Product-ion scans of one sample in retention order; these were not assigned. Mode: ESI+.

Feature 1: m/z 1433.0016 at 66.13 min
# m/z (Th)	rel. int.
808.8517	0.976
873.7939	0.644
897.6412	0.573
1088.3907	0.832
1158.8954	0.502
1191.0062	0.673
1375.0951	0.505
1405.9298	0.443
1414.5386	1.000
1415.2540	0.731

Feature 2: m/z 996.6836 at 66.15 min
# m/z (Th)	rel. int.
393.0156	0.176
548.6631	0.178
613.5645	0.191
744.5513	0.202
745.5685	0.533
860.9805	0.273
867.9048	0.192
897.6614	0.243
937.9410	0.283
977.9617	1.000

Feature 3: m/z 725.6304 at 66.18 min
# m/z (Th)	rel. int.
361.3200	0.220
362.2769	0.234
364.3374	0.958
365.3182	0.561
627.7433	0.231
666.5629	1.000
667.5247	0.378
682.6704	0.400
707.7850	0.570
708.6077	0.406

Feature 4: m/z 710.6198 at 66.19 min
# m/z (Th)	rel. int.
95.0843	0.218
109.0998	0.240
127.1100	0.252
265.2488	0.135
411.3412	0.946
437.3561	0.400
439.3722	0.524
465.3872	0.882
521.4482	0.245
549.4796	1.000

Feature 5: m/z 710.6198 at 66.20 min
# m/z (Th)	rel. int.
411.4066	0.677
437.4181	0.267
439.4301	0.417
465.4487	0.516
467.4182	0.033
493.4944	0.099
521.5212	0.191
549.5472	1.000
693.6439	0.200

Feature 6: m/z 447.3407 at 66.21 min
# m/z (Th)	rel. int.
107.9051	0.040
135.8775	0.032
149.0214	1.000
256.8067	0.033
270.2955	0.032
283.9214	0.037
337.2443	0.035
352.4030	0.032
391.9868	0.035
408.1231	0.035

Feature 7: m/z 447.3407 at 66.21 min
# m/z (Th)	rel. int.
99.1253	0.140
289.0877	1.000
307.2567	0.223
321.3182	0.043
391.1843	0.058
402.3786	0.042
411.9753	0.039
429.2222	0.172
430.1657	0.069
431.1773	0.190

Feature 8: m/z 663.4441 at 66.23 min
# m/z (Th)	rel. int.
551.3516	0.160
607.4244	1.000

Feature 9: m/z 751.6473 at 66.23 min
# m/z (Th)	rel. int.
91.0532	0.035
95.0843	0.024
107.0837	0.025
109.0998	0.024
124.9978	0.052
184.0708	1.000
185.0744	0.314
186.0749	0.245
327.1684	0.040
653.4830	0.113

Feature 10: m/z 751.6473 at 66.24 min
# m/z (Th)	rel. int.
184.0126	1.000
185.0333	0.366
186.0755	0.248
365.3182	0.294
390.2776	0.412
391.2663	0.375
653.5610	0.403
709.6141	0.258
733.5903	0.658
734.5835	0.276

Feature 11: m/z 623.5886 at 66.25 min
# m/z (Th)	rel. int.
285.2748	0.050
299.2321	0.032
313.2667	0.109
339.3337	0.043
355.4078	0.030
381.4315	0.065
428.7045	0.032
567.3790	0.072
605.6454	1.000
606.8152	0.074

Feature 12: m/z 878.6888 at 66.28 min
# m/z (Th)	rel. int.
183.9959	1.000
592.5514	0.029
604.5823	0.021
695.7722	0.036
737.6824	0.122
755.7679	0.025
818.7256	0.092
819.7089	0.184
835.7646	0.171
860.4340	0.020

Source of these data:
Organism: Homo sapiens
Instrument: LTQ Orbitrap Velos
Extract: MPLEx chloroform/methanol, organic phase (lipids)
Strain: Calu-3
Time: 48 h
Treatment: mock infection
Method: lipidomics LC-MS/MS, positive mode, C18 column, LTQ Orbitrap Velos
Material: cultured lung cells, lipid extract
Data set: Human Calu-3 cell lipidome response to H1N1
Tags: omics, lipidomics, H7N9
Repository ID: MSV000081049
